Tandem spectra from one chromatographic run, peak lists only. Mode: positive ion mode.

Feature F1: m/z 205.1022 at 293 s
70.067/100;
98.978/39;
197.132/33;
136.078/33;
86.099/20;
132.961/14;
72.083/13;
84.083/12;
195.117/12;
129.105/9;
181.101/9;
116.989/7;
98.062/7;
155.085/7;
169.137/6;
163.021/6;
191.975/6;
120.083/6;
158.063/6;
107.052/6;
110.074/5;
84.047/5

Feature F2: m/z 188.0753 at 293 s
70.067/100;
98.978/96;
136.078/29;
86.099/23;
116.988/21;
132.961/21;
72.083/15;
84.083/13;
129.105/10;
163.021/10;
181.101/10;
159.000/9;
155.085/9;
158.063/7;
169.137/7;
120.083/7;
110.074/6;
150.972/6;
84.047/6;
98.062/6;
146.063/5;
107.052/5

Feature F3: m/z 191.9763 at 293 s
70.067/100;
98.978/74;
136.078/26;
86.099/21;
132.961/18;
116.989/16;
72.083/15;
84.083/13;
129.105/9;
163.021/9;
181.101/8;
169.137/6;
120.083/6;
155.085/6;
191.975/6;
110.074/6;
98.062/6;
158.063/6;
84.047/5;
159.000/5;
107.052/5;
150.972/5

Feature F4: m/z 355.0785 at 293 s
70.067/100;
110.074/41;
84.083/36;
129.105/24;
86.099/21;
244.135/12;
229.160/10;
84.047/10;
244.171/9;
230.119/9;
72.083/9;
120.084/7;
147.080/7;
147.116/6;
115.090/5;
116.074/5;
130.089/5;
71.071/4;
261.129/4;
136.079/4;
130.053/4;
317.088/4

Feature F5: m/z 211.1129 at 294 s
70.067/100;
197.133/33;
98.978/27;
136.079/26;
86.099/19;
72.083/13;
84.083/13;
132.961/11;
195.117/10;
129.105/9;
181.101/7;
98.063/7;
116.989/7;
169.137/6;
158.063/6;
110.074/6;
120.084/6;
155.085/6;
84.047/5;
107.052/5;
191.976/5;
163.022/5

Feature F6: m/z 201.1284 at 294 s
70.067/100;
98.978/45;
197.132/36;
136.078/28;
86.099/21;
132.961/15;
195.117/14;
72.083/13;
84.083/13;
116.988/11;
129.105/10;
181.101/9;
169.137/7;
98.062/7;
158.063/7;
155.085/7;
191.975/6;
120.083/6;
110.074/6;
163.021/6;
84.047/5;
107.052/5

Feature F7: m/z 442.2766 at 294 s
70.067/100;
110.074/52;
84.083/35;
129.105/27;
86.099/20;
229.160/17;
244.135/16;
244.171/13;
84.047/11;
230.119/8;
147.116/8;
147.080/8;
72.083/7;
120.084/6;
231.130/6;
136.079/5;
101.074/4;
71.071/4;
130.053/4;
183.154/4;
226.160/4;
115.090/4

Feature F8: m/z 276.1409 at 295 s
70.067/100;
136.079/36;
261.129/29;
84.083/16;
86.099/16;
107.052/12;
110.074/12;
129.105/11;
120.084/8;
98.063/7;
155.085/7;
244.134/5;
84.047/5;
72.083/5;
244.171/4;
71.071/4;
147.116/4;
262.132/4;
147.080/4;
229.160/3;
233.133/3;
217.138/3

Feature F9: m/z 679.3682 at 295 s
70.068/100;
244.135/62;
110.074/37;
129.106/26;
84.083/22;
86.099/19;
264.138/17;
147.080/17;
283.112/16;
244.171/11;
136.079/10;
169.138/9;
72.083/9;
317.088/8;
197.133/8;
250.122/8;
298.124/8;
266.131/8;
183.154/8;
101.074/7;
245.138/7;
679.369/7

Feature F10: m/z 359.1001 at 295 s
70.067/100;
110.074/42;
84.083/32;
129.105/24;
86.099/22;
244.135/13;
84.047/11;
229.160/10;
72.083/9;
244.171/9;
147.080/8;
120.084/7;
147.116/5;
115.090/5;
130.053/5;
116.074/5;
71.071/5;
136.079/4;
227.108/4;
261.129/4;
101.074/4;
230.119/4

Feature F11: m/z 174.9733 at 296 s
98.978/100;
70.067/69;
132.961/16;
86.099/15;
136.079/15;
116.989/13;
72.083/11;
159.000/10;
84.083/9;
163.022/7;
129.105/6;
155.085/5;
158.063/5;
101.011/5;
169.137/4;
149.027/4;
141.105/4;
120.084/4;
146.063/4;
84.047/4;
110.074/4;
98.063/3

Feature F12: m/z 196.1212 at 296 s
70.067/100;
98.978/58;
136.078/24;
86.099/20;
132.961/16;
72.083/14;
84.083/12;
116.989/10;
129.105/9;
181.101/8;
158.063/7;
169.137/7;
163.021/6;
98.062/6;
141.105/6;
120.083/6;
110.074/6;
191.975/6;
155.085/5;
84.047/5;
159.000/5;
71.071/4

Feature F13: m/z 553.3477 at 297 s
70.068/100;
110.074/32;
229.160/31;
244.135/28;
129.106/24;
84.083/22;
244.171/18;
86.099/15;
203.108/8;
136.079/8;
72.083/7;
147.080/7;
183.154/6;
104.056/6;
147.116/5;
120.084/5;
84.047/5;
217.139/5;
226.160/4;
211.149/4;
71.071/4;
230.164/4

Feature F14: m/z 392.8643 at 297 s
70.067/100;
110.074/47;
84.083/32;
129.105/25;
86.099/20;
244.135/11;
229.160/10;
84.047/10;
244.171/10;
147.080/7;
72.083/7;
147.116/7;
120.084/6;
116.074/5;
115.090/5;
136.079/5;
71.071/4;
130.053/4;
130.089/4;
101.074/4;
217.138/3;
231.130/3

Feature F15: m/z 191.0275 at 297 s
70.067/100;
98.978/77;
136.078/23;
86.099/21;
132.961/17;
72.083/15;
116.989/13;
84.083/12;
181.101/10;
158.063/8;
129.105/8;
163.021/8;
169.137/7;
159.000/7;
98.062/6;
155.085/6;
84.047/6;
120.083/5;
110.074/5;
141.105/5;
71.071/4;
107.052/4

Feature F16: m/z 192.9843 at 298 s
70.067/100;
98.978/71;
136.078/23;
86.099/21;
132.961/16;
72.083/15;
116.988/13;
84.083/11;
181.101/9;
129.105/9;
158.063/8;
163.021/7;
169.137/7;
98.062/7;
159.000/6;
120.083/6;
110.074/6;
155.085/5;
84.047/5;
141.105/5;
71.071/4;
107.052/4

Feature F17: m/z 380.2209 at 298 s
70.067/100;
110.074/40;
84.083/30;
129.105/23;
86.099/19;
244.135/11;
229.160/11;
84.047/9;
244.171/8;
72.083/8;
147.080/7;
120.084/6;
147.116/6;
116.074/5;
115.090/5;
136.079/5;
71.071/4;
130.053/4;
101.074/4;
317.088/4;
130.089/3;
231.130/3

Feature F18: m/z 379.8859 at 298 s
70.067/100;
110.074/45;
84.083/32;
129.105/24;
86.099/21;
244.135/14;
229.160/13;
244.171/10;
84.047/10;
72.083/8;
147.080/8;
120.084/6;
147.116/6;
116.074/5;
115.090/5;
136.079/5;
71.071/4;
130.053/4;
317.088/4;
261.129/4;
227.108/4;
231.129/4

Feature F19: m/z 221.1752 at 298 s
70.067/100;
197.133/29;
136.079/27;
86.099/19;
72.083/12;
84.083/11;
98.978/11;
195.117/10;
129.105/9;
158.063/8;
98.062/8;
132.961/7;
181.101/7;
169.137/6;
110.074/6;
155.085/6;
107.052/6;
84.047/6;
120.083/5;
71.071/4;
147.116/3;
191.976/3

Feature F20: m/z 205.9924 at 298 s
70.067/100;
197.132/36;
98.978/31;
136.078/30;
86.099/21;
72.083/14;
195.117/12;
132.961/12;
84.083/11;
181.101/11;
129.105/9;
158.063/9;
169.137/7;
98.062/7;
116.988/6;
155.085/6;
120.083/6;
110.074/6;
84.047/5;
107.052/5;
163.021/5;
191.975/5

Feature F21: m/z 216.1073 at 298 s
70.067/100;
197.132/34;
136.078/27;
86.099/20;
98.978/16;
72.083/13;
84.083/12;
195.117/10;
181.101/9;
158.063/9;
132.961/9;
129.105/9;
169.137/7;
98.062/7;
110.074/6;
155.085/6;
84.047/6;
120.083/6;
107.052/5;
71.071/5;
191.975/4;
147.116/4

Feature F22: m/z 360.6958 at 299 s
70.067/100;
110.074/41;
84.083/30;
129.105/24;
86.099/23;
244.135/13;
84.047/11;
229.160/10;
72.083/9;
147.080/8;
244.171/8;
120.084/6;
116.074/5;
147.116/5;
130.053/5;
115.090/5;
71.071/4;
101.074/4;
136.079/4;
261.129/4;
227.108/4;
102.094/4

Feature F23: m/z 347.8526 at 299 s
70.067/100;
110.074/40;
84.083/29;
86.099/25;
129.105/23;
244.135/13;
84.047/12;
229.160/10;
72.083/10;
147.080/9;
244.171/8;
120.084/6;
130.053/5;
115.090/5;
116.074/5;
147.116/5;
227.108/5;
101.074/5;
136.079/4;
71.071/4;
261.129/4;
102.094/4

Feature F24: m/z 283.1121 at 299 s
70.067/100;
136.079/28;
261.129/15;
84.083/14;
86.099/13;
107.052/11;
110.074/10;
129.105/8;
98.063/8;
84.047/5;
120.084/5;
72.083/5;
155.085/5;
71.071/4;
244.134/3

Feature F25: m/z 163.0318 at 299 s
98.978/100;
70.067/56;
86.099/15;
116.989/14;
132.961/14;
159.000/11;
136.078/11;
72.083/10;
84.083/7;
158.063/5;
129.105/5;
101.011/4;
155.085/4;
149.026/3;
84.047/3;
120.083/3

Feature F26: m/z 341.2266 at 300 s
70.067/100;
110.074/39;
84.083/29;
86.099/27;
129.105/24;
244.135/15;
84.047/12;
229.160/12;
72.083/11;
244.171/9;
147.080/9;
120.084/6;
130.053/5;
136.079/5;
147.116/5;
116.074/5;
115.090/5;
261.129/5;
101.074/5;
227.108/5;
71.071/4;
102.094/4

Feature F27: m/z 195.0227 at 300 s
70.067/100;
98.978/51;
86.099/26;
136.079/20;
72.083/16;
84.083/13;
132.961/13;
158.063/9;
116.989/8;
129.105/8;
181.101/8;
169.137/6;
84.047/6;
120.084/5;
98.063/5;
110.074/5;
163.022/4;
71.071/4;
107.052/4;
155.085/4;
191.976/4;
103.126/3

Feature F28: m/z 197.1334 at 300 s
70.067/100;
197.133/60;
98.978/49;
136.079/28;
86.099/26;
72.083/16;
132.961/16;
116.989/15;
158.064/15;
181.101/14;
84.083/12;
129.105/11;
169.137/11;
191.976/8;
163.022/7;
155.085/7;
195.117/6;
120.084/6;
98.063/6;
150.972/5;
110.074/5;
84.047/5

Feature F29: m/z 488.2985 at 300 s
70.068/100;
110.074/42;
84.083/39;
129.106/29;
244.135/27;
229.160/25;
86.099/20;
244.171/11;
147.080/11;
72.083/9;
231.130/8;
84.047/8;
136.079/6;
203.108/6;
183.154/5;
120.084/4;
130.053/4;
227.108/4;
101.074/4;
104.056/4;
147.116/4;
71.071/4

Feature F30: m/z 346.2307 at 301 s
70.067/100;
110.074/41;
84.083/31;
86.099/27;
129.105/24;
244.135/15;
84.047/13;
229.160/12;
72.083/11;
244.171/9;
147.080/8;
120.084/7;
116.074/6;
147.116/5;
130.053/5;
115.090/5;
101.074/5;
102.094/5;
136.079/5;
231.129/5;
261.129/4;
227.108/4

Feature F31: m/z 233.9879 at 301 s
70.067/100;
136.079/30;
86.099/24;
197.133/19;
158.063/13;
84.083/13;
72.083/11;
129.105/9;
181.101/8;
107.052/8;
98.063/7;
110.074/7;
84.047/6;
120.084/6;
155.085/6;
169.137/5;
71.071/4;
98.978/4;
216.106/4;
130.068/4;
132.961/4;
147.116/3

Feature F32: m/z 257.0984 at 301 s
70.067/100;
136.079/35;
86.099/24;
84.083/14;
107.052/11;
158.063/11;
129.105/10;
110.074/9;
120.084/7;
181.101/7;
84.047/7;
155.085/7;
98.063/6;
72.083/5;
244.134/5;
244.170/4;
71.071/4;
147.116/4;
217.138/4;
233.133/4;
130.068/4;
229.159/3

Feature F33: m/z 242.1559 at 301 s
70.067/100;
136.079/34;
86.099/25;
158.063/16;
84.083/14;
129.105/10;
107.052/10;
181.101/9;
110.074/9;
120.084/8;
84.047/7;
155.085/7;
98.063/6;
72.083/5;
216.106/5;
71.071/4;
147.116/4;
217.138/4;
130.068/4;
233.133/4;
103.126/3;
98.978/3

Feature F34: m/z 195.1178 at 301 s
70.067/100;
98.978/61;
86.099/28;
136.078/25;
72.083/17;
132.961/17;
158.063/14;
84.083/13;
181.101/11;
129.105/9;
116.989/9;
169.137/8;
163.021/6;
120.083/6;
84.047/6;
155.085/6;
98.062/5;
191.975/5;
159.000/5;
110.074/5;
103.125/4;
107.052/4

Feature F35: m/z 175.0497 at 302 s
98.978/100;
70.067/74;
86.099/22;
132.961/18;
136.079/17;
72.083/14;
116.989/14;
158.063/11;
84.083/10;
159.000/9;
129.105/8;
163.021/7;
169.137/6;
155.085/6;
120.083/5;
101.011/5;
84.047/5;
149.027/4;
103.125/4;
146.063/4;
110.074/3;
71.071/3

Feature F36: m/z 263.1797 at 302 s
70.067/100;
136.079/38;
261.129/34;
86.099/24;
84.083/15;
107.052/12;
129.105/11;
110.074/10;
120.084/7;
155.085/7;
84.047/7;
98.063/7;
181.101/6;
72.083/5;
244.134/5;
71.071/4;
244.170/4;
147.116/4;
233.133/4;
217.138/3;
229.159/3;
137.082/3

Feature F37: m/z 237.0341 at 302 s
70.067/100;
136.079/29;
86.099/25;
84.083/13;
158.063/12;
197.133/12;
72.083/9;
129.105/9;
107.052/8;
110.074/8;
181.101/8;
84.047/6;
98.063/6;
120.084/6;
155.085/6;
71.071/4;
130.068/4;
147.116/4;
216.106/3;
132.961/3;
103.126/3;
217.138/3

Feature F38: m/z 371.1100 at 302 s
70.067/100;
110.074/41;
84.083/32;
86.099/25;
129.105/25;
84.047/12;
229.160/10;
244.135/10;
72.083/10;
244.171/8;
147.080/7;
120.084/6;
147.116/6;
116.074/5;
101.074/5;
136.079/5;
115.090/5;
130.053/4;
71.071/4;
231.130/4;
130.089/3;
56.052/3

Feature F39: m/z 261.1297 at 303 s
70.067/100;
261.129/49;
136.079/41;
86.099/26;
84.083/15;
107.052/12;
129.105/12;
110.074/11;
181.102/11;
120.084/8;
155.085/7;
98.063/7;
244.135/7;
84.047/7;
244.171/6;
229.160/5;
217.139/5;
72.083/5;
233.134/5;
147.116/5;
71.071/4;
103.126/4

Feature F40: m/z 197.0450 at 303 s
70.067/100;
98.978/48;
136.079/29;
86.099/27;
158.064/20;
72.083/18;
181.101/17;
132.961/16;
116.989/15;
84.083/12;
169.137/11;
129.105/11;
191.976/8;
155.085/7;
163.022/7;
120.084/6;
98.063/6;
150.972/6;
107.052/5;
147.116/5;
84.047/5;
110.074/5

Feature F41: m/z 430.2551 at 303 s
70.067/100;
110.074/44;
84.083/31;
129.105/26;
86.099/20;
244.135/15;
229.160/13;
84.047/12;
244.171/11;
147.080/8;
72.083/8;
120.084/7;
147.116/7;
231.130/6;
136.079/6;
101.074/5;
203.107/4;
130.053/4;
116.074/4;
115.090/4;
71.071/4;
227.108/4

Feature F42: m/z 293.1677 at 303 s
70.067/100;
136.079/48;
261.129/29;
107.052/18;
110.074/16;
86.099/16;
84.083/13;
98.063/11;
129.105/11;
155.085/9;
84.047/7;
72.083/7;
120.084/6;
244.134/5;
229.160/4;
71.071/4;
137.082/4;
262.133/4;
233.134/4;
154.077/4;
147.080/3;
102.094/3

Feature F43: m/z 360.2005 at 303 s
70.067/100;
110.074/42;
84.083/32;
129.105/29;
86.099/27;
244.135/15;
229.160/13;
84.047/13;
72.083/12;
244.171/9;
147.080/8;
120.084/7;
116.074/7;
102.094/6;
136.079/6;
147.116/6;
130.053/5;
101.074/5;
261.129/5;
115.090/5;
231.129/5;
71.071/4

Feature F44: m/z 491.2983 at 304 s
70.068/100;
84.083/36;
110.074/35;
129.106/30;
244.135/28;
229.160/27;
86.099/20;
244.171/11;
147.080/11;
203.108/9;
231.130/9;
72.083/9;
136.079/8;
84.047/8;
183.154/6;
130.053/5;
120.084/5;
101.074/5;
104.056/5;
227.108/4;
115.090/4;
136.065/4

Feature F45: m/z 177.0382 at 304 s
98.978/100;
70.067/72;
86.099/19;
136.079/18;
132.961/16;
72.083/14;
158.063/13;
116.989/12;
159.000/10;
84.083/9;
129.105/7;
163.021/7;
169.137/7;
155.085/6;
173.965/5;
149.026/5;
101.011/4;
120.083/4;
84.047/4;
171.116/4;
110.074/3;
103.125/3

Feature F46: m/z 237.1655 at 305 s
70.067/100;
136.079/36;
86.099/22;
158.063/17;
84.083/13;
181.101/11;
129.105/10;
197.133/9;
107.052/9;
110.074/9;
72.083/8;
120.083/7;
155.085/7;
98.062/6;
84.047/6;
71.071/5;
216.106/5;
130.068/4;
147.116/4;
132.961/4;
217.138/4;
198.136/4

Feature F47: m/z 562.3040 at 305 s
70.068/100;
229.160/27;
110.074/26;
129.106/21;
84.083/21;
244.135/21;
244.171/13;
86.099/12;
203.108/10;
136.079/10;
104.056/8;
72.083/7;
147.080/7;
183.154/6;
120.084/5;
147.116/5;
185.097/4;
217.139/4;
84.047/4;
71.071/4;
226.160/3;
197.133/3

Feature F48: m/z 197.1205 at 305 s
70.067/100;
98.978/51;
136.079/28;
86.099/23;
158.064/20;
181.101/20;
72.083/19;
116.989/16;
132.961/15;
84.083/12;
169.137/12;
129.105/9;
155.085/7;
191.976/7;
163.022/6;
120.084/6;
98.063/6;
150.972/5;
107.052/5;
110.074/5;
84.047/5;
147.116/5

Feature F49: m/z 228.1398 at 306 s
70.067/100;
136.079/29;
197.133/25;
86.099/19;
158.063/16;
72.083/12;
84.083/12;
181.101/11;
129.105/9;
98.978/8;
107.052/7;
98.062/7;
110.074/6;
120.084/6;
169.137/6;
155.085/6;
84.047/6;
132.961/6;
216.106/5;
71.071/5;
198.136/4;
130.068/4

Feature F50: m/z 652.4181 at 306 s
70.068/100;
244.135/45;
110.074/40;
129.106/27;
84.083/23;
86.099/15;
147.080/12;
244.171/11;
283.112/9;
264.138/9;
72.083/8;
183.154/8;
136.079/8;
169.138/7;
84.047/7;
101.074/6;
136.065/6;
120.084/6;
197.133/6;
226.124/6;
231.130/6;
261.130/5

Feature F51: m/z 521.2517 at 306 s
70.068/100;
229.160/36;
110.074/35;
84.083/30;
244.135/30;
129.106/30;
86.099/19;
244.171/15;
136.079/11;
203.108/10;
147.080/9;
72.083/8;
84.047/7;
183.154/6;
231.130/6;
104.056/6;
120.084/5;
136.065/5;
217.139/5;
147.116/5;
101.074/5;
283.112/4

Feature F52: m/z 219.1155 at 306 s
70.067/100;
197.133/29;
136.079/28;
86.099/18;
72.083/14;
158.063/13;
98.978/13;
84.083/12;
181.101/11;
129.105/8;
98.063/7;
132.961/7;
169.137/7;
107.052/7;
110.074/6;
84.047/6;
155.085/6;
120.084/6;
71.071/4;
216.106/4;
130.068/4;
124.115/3

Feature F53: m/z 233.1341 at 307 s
70.067/100;
136.079/31;
197.133/29;
86.099/16;
158.063/16;
72.083/13;
181.101/12;
84.083/11;
129.105/8;
98.062/8;
107.052/7;
169.137/7;
110.074/7;
155.085/6;
120.084/6;
84.047/6;
98.978/5;
216.106/4;
71.071/4;
130.068/4;
132.961/4;
124.115/4

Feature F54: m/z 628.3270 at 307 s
70.068/100;
244.135/35;
229.160/28;
110.074/26;
129.106/19;
84.083/17;
86.099/13;
203.108/12;
136.079/11;
104.056/11;
147.080/10;
183.154/8;
283.112/7;
244.171/7;
72.083/7;
185.097/6;
211.149/6;
317.088/5;
101.074/5;
56.052/5;
197.133/5;
264.138/5

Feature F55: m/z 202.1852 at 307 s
70.067/100;
197.132/39;
98.978/36;
136.079/26;
86.099/19;
72.083/18;
181.101/16;
158.063/14;
132.961/11;
84.083/11;
169.137/8;
129.105/7;
116.989/6;
155.085/6;
84.047/6;
98.062/6;
120.083/5;
163.021/5;
110.074/5;
71.071/4;
107.052/4;
198.136/4

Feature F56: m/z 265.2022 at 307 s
70.067/100;
136.079/41;
261.129/36;
86.099/16;
84.083/14;
107.052/12;
129.105/11;
110.074/10;
181.101/9;
155.085/8;
98.063/7;
120.084/7;
84.047/7;
262.132/6;
244.134/5;
72.083/5;
71.071/4;
244.170/4;
229.159/4;
147.116/4;
137.082/4;
233.133/4

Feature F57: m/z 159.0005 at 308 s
98.978/100;
70.067/42;
72.083/11;
132.961/10;
86.099/10;
159.000/9;
136.078/9;
116.988/8;
84.083/6;
101.011/4;
155.084/4;
129.105/3

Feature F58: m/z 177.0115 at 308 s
98.978/100;
70.067/73;
136.079/20;
132.961/17;
86.099/17;
72.083/17;
158.063/13;
116.989/11;
159.000/9;
84.083/9;
171.116/8;
155.085/8;
169.137/7;
163.021/7;
129.105/6;
173.965/5;
84.047/5;
101.011/5;
120.083/4;
149.026/4;
144.084/4;
107.052/3

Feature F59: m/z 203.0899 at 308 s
70.067/100;
197.132/40;
98.978/39;
136.078/26;
86.099/21;
72.083/19;
181.101/16;
158.063/13;
84.083/11;
132.961/11;
169.137/8;
129.105/7;
98.062/6;
155.085/6;
84.047/6;
116.988/6;
171.116/5;
120.083/5;
107.052/5;
110.074/5;
71.071/4;
163.021/4

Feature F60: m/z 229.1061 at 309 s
70.067/100;
197.133/32;
136.079/28;
86.099/16;
72.083/15;
158.063/13;
84.083/11;
181.101/11;
98.978/8;
129.105/8;
169.137/8;
98.063/7;
107.052/7;
110.074/6;
84.047/6;
120.083/6;
155.085/6;
132.961/5;
71.071/4;
136.065/4;
124.115/4;
130.068/4

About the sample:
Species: Buttiauxella noackiae
Acquired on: Q Exactive
Preparation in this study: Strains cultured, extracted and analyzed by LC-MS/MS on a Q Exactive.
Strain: NSW 11
Project: Tiny Earth JGI strains Batch 1
Keywords: Tiny Earth, JGI, Antibiotic Discovery
